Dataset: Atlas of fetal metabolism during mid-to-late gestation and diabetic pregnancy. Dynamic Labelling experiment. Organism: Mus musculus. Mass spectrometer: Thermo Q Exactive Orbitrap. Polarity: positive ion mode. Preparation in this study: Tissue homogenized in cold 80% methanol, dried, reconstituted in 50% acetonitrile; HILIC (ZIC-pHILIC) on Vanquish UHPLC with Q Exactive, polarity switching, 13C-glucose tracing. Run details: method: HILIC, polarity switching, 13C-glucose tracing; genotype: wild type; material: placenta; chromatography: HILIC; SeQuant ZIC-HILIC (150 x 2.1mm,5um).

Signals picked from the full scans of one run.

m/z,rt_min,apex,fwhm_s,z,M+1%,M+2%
183.1015,1.99,4.2e4,22,-,-,-
193.1221,1.99,3.9e4,13,-,-,-
185.1171,1.99,3.0e4,29,-,-,-
200.1279,1.99,2.9e4,13,-,-,-
213.1115,1.99,2.6e4,13,-,-,-
161.0958,1.99,2.0e4,41,-,-,-
124.1121,2.04,1.0e5,10,-,-,-
212.0864,2.04,1.0e5,26,-,-,-
195.1226,2.04,8.9e4,10,-,-,-
212.0842,2.04,8.8e4,26,-,-,-
99.0556,2.04,8.6e4,19,-,-,-
166.1225,2.04,8.5e4,13,-,-,-
167.1065,2.04,8.5e4,22,-,-,-
237.1228,2.04,8.1e4,13,-,-,-
166.0861,2.04,7.3e4,13,-,-,-
144.1017,2.04,6.9e4,19,-,-,-
153.0908,2.04,6.3e4,32,-,-,-
152.0704,2.04,6.3e4,19,-,-,-
149.0960,2.04,6.2e4,13,-,-,-
349.2366,2.04,6.1e4,10,-,-,-
244.1539,2.04,5.9e4,13,-,-,-
198.1487,2.04,5.8e4,16,-,-,-
216.1226,2.04,5.7e4,10,-,-,-
135.0803,2.04,5.5e4,29,-,-,-
196.0968,2.04,5.3e4,10,-,-,-
194.1173,2.04,5.1e4,39,-,-,-
267.1332,2.04,5.0e4,16,-,-,-
156.1017,2.04,4.7e4,90,-,-,-
158.0810,2.04,4.3e4,29,-,-,-
228.1228,2.04,4.0e4,16,-,-,-
187.0964,2.04,3.8e4,13,-,-,-
213.1229,2.04,3.7e4,38,-,-,-
124.0870,2.04,3.7e4,13,-,-,-
300.2890,2.04,3.6e4,19,-,-,-
198.1124,2.04,3.6e4,13,-,-,-
214.1434,2.04,3.5e4,16,-,-,-
126.0913,2.04,3.5e4,77,-,-,-
173.0807,2.04,3.3e4,29,-,-,-
143.1065,2.04,2.9e4,29,-,-,-
133.0859,2.04,2.7e4,10,-,-,-
225.1103,2.04,2.6e4,19,-,-,-
423.1818,2.04,2.4e4,23,-,-,-
174.1487,2.04,2.1e4,13,-,-,-
157.0970,2.04,2.0e4,23,-,-,-
127.0753,2.04,1.9e4,35,-,-,-
226.1066,2.04,1.8e4,13,-,-,-
190.1071,2.10,8.5e4,32,-,-,-
95.0607,2.10,7.6e4,77,-,-,-
90.0917,2.10,6.1e4,190,-,-,-
128.9534,2.10,5.3e4,71,-,-,-
186.1234,2.10,5.1e4,51,-,-,-
180.0652,2.10,4.3e4,23,-,-,-
445.1638,2.10,4.2e4,41,-,-,-
141.1133,2.10,4.2e4,64,-,-,-
154.0861,2.10,3.9e4,23,-,-,-
255.1308,2.10,2.4e4,17,-,-,-
145.0687,2.10,1.7e4,26,-,-,-
231.1336,2.10,1.6e4,17,-,-,-
166.9747,2.10,1.5e4,26,-,-,-
154.0442,2.10,1.5e4,39,-,-,-
143.0394,2.10,1.1e4,20,-,-,-
105.0337,2.16,8.1e4,29,-,-,-
205.0639,2.16,5.6e4,55,-,-,-
146.0599,2.16,1.4e4,26,-,-,-
109.0762,2.16,1.3e4,103,-,-,-
177.0317,2.16,1.1e4,19,-,-,-
294.0317,2.16,9.4e3,23,-,-,-
137.0707,2.16,7.7e3,26,-,-,-
100.0396,2.16,6.1e3,26,-,-,-
151.0963,2.21,2.0e4,33,-,-,-
251.0479,2.21,1.6e4,19,-,-,-
117.0659,2.21,8.1e3,119,-,-,-
190.0495,2.26,8.6e4,32,1,12,-
208.1541,2.26,6.8e4,33,-,-,-
198.0522,2.26,5.0e4,13,-,-,-
247.1071,2.26,2.7e4,32,1,20,-
222.0522,2.26,1.8e4,13,-,-,-
277.1176,2.26,1.1e4,42,-,-,-
515.9858,2.26,7.2e3,58,-,-,-
175.0898,2.26,6.5e3,109,-,-,-
218.1099,2.26,5.8e3,36,-,-,-
140.9589,2.26,5.8e3,19,-,-,-
112.0508,2.32,3.1e4,29,-,-,-
134.0810,2.32,1.8e4,26,-,-,-
143.0813,2.32,1.7e4,29,-,-,-
201.1018,2.32,1.0e4,36,-,-,-
136.0616,2.37,8.2e4,26,-,-,-
148.0424,2.37,7.3e4,49,-,-,-
221.1694,2.37,4.2e4,16,2,28,-
176.0373,2.37,3.0e4,58,-,-,-
509.1834,2.37,1.3e4,23,-,-,-
256.0744,2.37,1.1e4,19,-,-,-
205.0966,2.37,7.2e3,42,-,-,-
101.0793,2.37,6.7e3,19,-,-,-
222.0788,2.37,6.5e3,16,-,-,-
302.3045,2.37,5.9e3,13,-,-,-
168.1492,2.37,5.9e3,32,-,-,-
402.0693,2.42,8.3e3,26,-,-,-
138.0660,2.42,5.2e3,13,-,-,-
188.0924,2.48,4.3e4,16,-,-,-
124.0868,2.48,3.3e4,19,-,-,-
155.0812,2.48,1.0e4,52,-,-,-
127.0865,2.48,1.0e4,113,-,-,-
322.9093,2.48,6.8e3,78,-,-,-
171.1015,2.48,5.4e3,39,-,-,-
125.0708,2.53,3.9e4,26,-,-,-
113.1092,2.53,2.0e4,23,-,-,-
121.9662,2.53,1.4e4,96,-,-,-
265.0787,2.53,1.4e4,29,-,-,-
130.0320,2.53,4.4e3,39,-,-,-
127.0501,2.59,8.6e4,29,-,-,-
136.0390,2.59,8.4e4,13,1,8,-
130.0861,2.59,7.3e4,23,-,-,-
123.0626,2.59,2.4e4,16,-,-,-
130.0650,2.59,1.3e4,48,-,-,-
262.1642,2.59,8.7e3,49,-,-,-
300.9274,2.59,8.7e3,87,-,-,-
154.0973,2.59,6.7e3,39,-,-,-
370.2326,2.59,5.2e3,26,-,-,-
144.9819,2.64,8.6e4,123,-,-,-
146.9801,2.64,3.9e4,132,-,-,-
119.0604,2.64,1.6e4,16,-,-,-
80.0500,2.64,1.5e4,78,-,-,-
79.0417,2.64,1.2e4,16,-,-,-
304.8986,2.64,1.2e4,87,-,-,-
103.9558,2.64,9.9e3,26,-,-,-
177.0656,2.64,9.1e3,23,-,-,-
167.0924,2.64,8.3e3,19,-,-,-
96.0447,2.64,8.0e3,29,-,-,-
361.1382,2.64,7.7e3,26,-,-,-
94.0655,2.64,6.4e3,77,-,-,-
370.1849,2.64,5.5e3,16,-,-,-
538.0104,2.64,5.4e3,84,-,-,-
95.0859,2.69,9.9e4,19,-,-,-
123.0503,2.69,7.8e4,23,-,-,-
112.1163,2.69,5.6e4,167,-,-,-
123.0491,2.69,3.0e4,23,-,-,-
161.0918,2.69,2.4e4,39,-,-,-
123.0475,2.69,1.8e4,23,-,-,-
112.1175,2.69,1.5e4,113,-,-,-
396.9151,2.69,1.4e4,113,-,-,-
131.1623,2.69,1.0e4,120,-,-,-
108.0446,2.69,8.3e3,29,-,-,-
123.9643,2.69,7.0e3,52,-,-,-
148.0966,2.69,6.9e3,61,-,-,-
288.1434,2.69,6.1e3,26,-,-,-
181.0969,2.69,5.3e3,29,-,-,-
262.1431,2.69,5.2e3,16,-,-,-
112.1081,2.75,4.3e4,55,-,-,-
170.0921,2.75,1.9e4,36,-,-,-
250.0927,2.75,1.0e4,26,-,-,-
113.1183,2.75,1.0e4,26,-,-,-
112.1191,2.75,7.1e3,58,-,-,-
97.0400,2.75,6.8e3,13,-,-,-
131.0160,2.75,4.1e3,39,-,-,-
114.1188,2.80,1.7e4,142,-,-,-
261.1204,2.80,1.6e4,106,-,-,-
126.0550,2.80,1.2e4,42,-,-,-
252.1083,2.80,8.5e3,33,-,-,-
193.1082,2.80,6.1e3,20,-,-,-
127.0387,2.80,4.5e3,29,-,-,-
247.1662,2.80,4.1e3,33,-,-,-
233.0916,2.86,1.4e4,39,-,-,-
332.1844,2.86,5.4e3,36,-,-,-
147.0762,2.91,2.5e4,26,-,-,-
114.1278,2.91,1.9e4,49,-,-,-
121.0396,2.91,1.6e4,29,-,-,-
158.0268,2.91,1.3e4,49,-,-,-
248.1275,2.91,7.1e3,32,-,-,-
254.1166,2.91,6.9e3,23,-,-,-
146.0268,2.97,6.7e4,52,-,-,-
266.1380,2.97,4.0e4,52,1,14,-
212.0863,2.97,3.8e4,48,-,-,-
244.1538,2.97,3.5e4,61,1,14,-
206.0478,2.97,3.4e4,81,-,-,-
204.0863,2.97,2.6e4,39,-,-,-
206.1173,2.97,2.1e4,35,-,-,-
129.0658,2.97,1.0e4,123,-,-,-
85.0278,2.97,9.8e3,36,-,-,-
382.8756,2.97,9.4e3,87,-,-,-
109.0320,2.97,8.4e3,19,-,-,-
290.1955,2.97,8.1e3,42,-,-,-
140.0816,2.97,7.7e3,16,-,-,-
316.0679,2.97,6.9e3,106,-,-,-
212.1269,2.97,6.5e3,26,-,-,-
174.1486,2.97,5.8e3,29,-,-,-
462.1465,2.97,5.6e3,23,-,-,-
196.0802,2.97,5.0e3,26,-,-,-
150.0548,3.02,9.0e4,19,1,8,10
204.0323,3.02,4.1e4,36,-,-,-
112.1084,3.02,4.1e4,58,-,-,-
154.0608,3.02,3.5e4,32,-,-,-
405.1984,3.02,1.8e4,100,-,-,-
253.1175,3.02,1.6e4,32,-,-,-
232.1176,3.02,1.4e4,45,-,-,-
110.0967,3.02,1.4e4,113,-,-,-
143.0894,3.02,1.2e4,39,-,-,-
258.0732,3.02,1.2e4,61,-,-,-
273.0449,3.02,9.5e3,19,-,-,-
185.0917,3.02,8.2e3,32,-,-,-
220.1274,3.02,8.2e3,19,-,-,-
211.1050,3.02,8.0e3,51,-,-,-
221.0953,3.02,7.9e3,26,-,-,-
212.0781,3.02,7.9e3,29,-,-,-
81.0340,3.02,7.8e3,26,-,-,-
100.0218,3.02,7.7e3,65,-,-,-
178.0860,3.02,6.7e3,19,-,-,-
302.1103,3.02,5.6e3,26,-,-,-
189.1231,3.07,6.9e4,36,1,7,-
113.0346,3.07,6.4e4,26,-,-,-
169.0606,3.07,3.1e4,39,-,-,-
170.0809,3.07,1.4e4,61,-,-,-
180.0876,3.07,1.4e4,39,-,-,-
224.0913,3.07,8.6e3,42,-,-,-
167.0813,3.07,7.7e3,23,-,-,-
251.0632,3.07,7.1e3,19,-,-,-
112.1249,3.07,5.9e3,36,-,-,-
112.0995,3.07,5.7e3,58,-,-,-
206.0809,3.13,4.7e4,16,-,-,-
212.1051,3.13,3.9e4,71,-,-,-
239.1020,3.13,1.7e4,26,-,-,-
113.0710,3.13,1.5e4,29,-,-,-
117.0548,3.13,1.3e4,29,-,-,-
294.1441,3.13,1.2e4,58,-,-,-
220.1284,3.13,1.0e4,26,-,-,-
280.1285,3.13,9.8e3,74,-,-,-
288.1798,3.13,9.4e3,71,-,-,-
188.0703,3.13,8.2e3,68,-,-,-
346.2214,3.13,8.2e3,74,-,-,-
319.1644,3.13,7.8e3,35,-,-,-
284.2941,3.13,6.4e3,38,-,-,-
305.0847,3.13,5.9e3,16,-,-,-
313.9824,3.13,5.4e3,45,-,-,-
160.1329,3.18,5.3e4,48,1,11,-
174.0218,3.18,1.8e4,45,-,-,-
269.1600,3.18,1.6e4,32,-,-,-
283.1030,3.18,1.5e4,29,-,-,-
160.0424,3.18,1.4e4,39,-,-,-
254.1016,3.18,1.3e4,42,-,-,-
147.0438,3.18,6.0e3,29,-,-,-
219.1335,3.23,8.2e4,42,1,7,-
312.1292,3.23,2.0e4,35,-,-,-
217.0813,3.23,1.9e4,64,-,-,-
239.0632,3.23,1.1e4,48,-,-,-
241.1154,3.23,7.9e3,32,-,-,-
297.1436,3.23,7.7e3,42,-,-,-
377.1443,3.23,7.6e3,29,-,-,-
211.1437,3.23,5.6e3,32,-,-,-
275.1676,3.23,4.4e3,22,-,-,-
220.1817,3.23,4.3e3,35,-,-,-
214.1070,3.23,4.1e3,23,-,-,-
260.1598,3.29,2.5e4,48,-,-,-
113.1092,3.29,2.1e4,19,-,-,-
213.0301,3.29,1.7e4,42,-,-,-
231.0836,3.29,6.9e3,22,-,-,-
253.0927,3.29,4.7e3,16,-,-,-
269.1001,3.34,1.4e4,32,-,-,-
372.0766,3.34,1.3e4,32,-,-,-
434.0373,3.34,1.1e4,119,-,-,-
391.9594,3.34,9.9e3,103,-,-,-
200.0552,3.34,8.3e3,42,-,-,-
235.0120,3.34,6.1e3,29,-,-,-
479.1905,3.40,1.8e4,32,-,-,-
224.0733,3.40,1.2e4,35,-,-,-
290.2681,3.40,1.2e4,100,-,-,-
258.1080,3.40,1.1e4,38,-,-,-
154.1224,3.40,8.4e3,16,-,-,-
678.2878,3.40,7.2e3,35,-,-,-
166.1072,3.40,4.9e3,36,-,-,-
208.0967,3.45,1.4e4,81,-,-,-
134.1174,3.45,1.1e4,32,-,-,-
310.1640,3.45,8.1e3,55,-,-,-
268.1263,3.45,7.2e3,13,-,-,-
238.0909,3.45,6.5e3,93,-,-,-
193.1583,3.45,5.6e3,58,-,-,-
286.2734,3.45,4.9e3,16,-,-,-
95.0859,3.50,9.6e4,48,-,-,-
257.1125,3.50,1.2e4,35,-,-,-
90.0177,3.50,7.9e3,32,-,-,-
88.0397,3.50,6.4e3,64,-,-,-
135.0263,3.50,6.4e3,19,-,-,-
242.1124,3.50,6.2e3,48,-,-,-
150.1123,3.55,6.9e4,13,-,-,-
256.1173,3.55,6.3e4,55,1,12,-
74.0606,3.55,3.6e4,16,-,-,-
124.0393,3.55,2.1e4,51,-,-,-
324.0907,3.55,2.1e4,55,-,-,-
227.1021,3.55,1.4e4,77,-,-,-
178.0530,3.55,1.2e4,58,-,-,-
245.0261,3.55,9.7e3,23,-,-,-
275.1095,3.55,8.8e3,32,-,-,-
240.1223,3.55,5.9e3,29,-,-,-
214.1433,3.55,5.7e3,42,-,-,-
116.0344,3.55,5.7e3,16,-,-,-
370.2326,3.55,5.5e3,32,-,-,-
394.0447,3.55,4.8e3,29,-,-,-
90.0554,3.61,7.3e4,35,-,-,-
126.0661,3.61,5.0e4,35,-,-,-
112.1083,3.61,4.8e4,87,-,-,-
215.0479,3.61,4.5e4,42,-,-,-
238.0703,3.61,2.9e4,19,-,-,-
162.9976,3.61,2.5e4,22,-,-,-
246.1137,3.61,2.3e4,55,-,-,-
192.0863,3.61,2.3e4,48,-,-,-
175.1075,3.61,1.7e4,25,-,-,-
176.0915,3.61,1.3e4,74,-,-,-
139.0421,3.61,1.2e4,32,-,-,-
391.2831,3.61,1.2e4,119,-,-,-
263.0690,3.61,1.2e4,45,-,-,-
234.9820,3.61,1.0e4,19,-,-,-
446.0690,3.61,7.4e3,16,-,-,-
143.1177,3.61,7.4e3,61,-,-,-
124.1121,3.61,6.5e3,35,-,-,-
663.4508,3.61,5.6e3,23,-,-,-
132.0654,3.66,7.9e4,58,-,-,-
184.0966,3.66,4.6e4,58,-,-,-
274.1641,3.66,4.4e4,64,-,-,-
182.0557,3.66,4.1e4,42,-,-,-
190.0140,3.66,2.3e4,29,-,-,-
186.0757,3.66,2.2e4,81,-,-,-
302.1590,3.66,1.3e4,58,-,-,-
137.0588,3.66,9.4e3,16,-,-,-
401.2463,3.66,7.1e3,103,-,-,-
158.1097,3.71,9.3e4,39,-,-,-
250.1279,3.71,5.5e4,42,1,12,-
126.0219,3.71,3.9e4,29,-,-,-
211.9959,3.71,3.0e4,32,-,-,-
182.0479,3.71,1.8e4,38,-,-,-
339.3441,3.71,1.5e4,129,-,-,-
148.0602,3.71,1.4e4,39,-,-,-
197.1281,3.71,1.1e4,51,-,-,-
210.1334,3.71,8.5e3,22,-,-,-
420.3177,3.71,6.5e3,90,-,-,-
255.1444,3.77,4.2e4,29,1,26,-
245.1490,3.77,3.6e4,77,-,-,-
245.0948,3.77,3.3e4,32,-,-,-
302.3044,3.77,3.2e4,13,-,-,-
120.0758,3.77,2.7e4,13,-,-,-
310.1278,3.77,2.5e4,48,-,-,-
200.0913,3.77,2.3e4,48,-,-,-
168.0321,3.77,1.8e4,26,-,-,-
158.1054,3.77,1.7e4,19,-,-,-
423.0829,3.77,1.4e4,26,-,-,-
288.1434,3.77,1.2e4,45,-,-,-
371.0226,3.77,9.0e3,109,-,-,-
211.1690,3.77,8.1e3,113,-,-,-
236.1125,3.77,7.4e3,52,-,-,-
235.0744,3.77,6.5e3,51,-,-,-
146.0810,3.82,5.7e4,54,-,-,-
160.1209,3.82,5.7e4,19,-,-,-
171.0762,3.82,4.0e4,48,-,-,-
115.0866,3.82,3.2e4,10,-,-,-
192.1015,3.82,3.0e4,42,-,-,-
227.0848,3.82,1.9e4,26,-,-,-
152.0564,3.82,1.9e4,35,-,-,-
325.1530,3.82,1.7e4,19,-,-,-
188.0373,3.82,1.6e4,42,-,-,-
115.1230,3.82,1.6e4,81,-,-,-
212.0747,3.82,1.4e4,35,-,-,-
208.0633,3.82,1.4e4,35,-,-,-
85.0284,3.82,8.1e3,38,-,-,-
133.0688,3.82,6.1e3,38,-,-,-
146.1173,3.87,6.8e4,38,-,-,-
159.1144,3.87,5.6e4,39,-,-,-
245.0582,3.87,3.7e4,48,-,-,-
181.0524,3.87,3.2e4,29,-,-,-
230.1380,3.87,3.2e4,55,-,-,-
215.1386,3.87,3.1e4,16,-,-,-
115.0633,3.87,2.9e4,26,-,-,-
631.8010,3.87,2.2e4,19,-,-,-
105.0701,3.87,1.0e4,29,-,-,-
159.0762,3.87,9.5e3,48,-,-,-
212.1273,3.87,8.9e3,35,-,-,-
112.1194,3.87,8.8e3,52,-,-,-
170.0924,3.87,8.5e3,22,-,-,-
218.1101,3.87,7.3e3,58,-,-,-
180.0322,3.93,3.3e4,26,-,-,-
166.0918,3.93,3.3e4,13,-,-,-
192.0685,3.93,3.2e4,16,-,-,-
91.0545,3.93,2.6e4,26,-,-,-
158.0964,3.93,1.8e4,13,-,-,-
189.0729,3.93,1.3e4,23,-,-,-
248.0635,3.93,1.0e4,19,-,-,-
329.0043,3.93,1.0e4,77,-,-,-
120.0762,3.98,6.8e4,19,-,-,-
298.1138,3.98,5.8e4,32,-,-,-
86.0605,3.98,5.4e4,133,-,-,-
237.0864,3.98,5.3e4,16,-,-,-
166.0968,3.98,2.6e4,13,-,-,-
113.1092,3.98,2.3e4,48,-,-,-
156.0652,3.98,1.6e4,58,-,-,-
163.0420,3.98,1.6e4,16,-,-,-
335.1954,3.98,9.6e3,123,-,-,-
437.1691,3.98,9.2e3,16,-,-,-
190.0858,4.04,7.9e4,29,1,15,-
95.0607,4.04,6.9e4,100,-,-,-
107.0493,4.04,5.6e4,23,-,-,-
121.0780,4.04,4.6e4,23,-,-,-
300.1739,4.04,2.3e4,36,-,-,-
244.0631,4.04,1.9e4,26,-,-,-
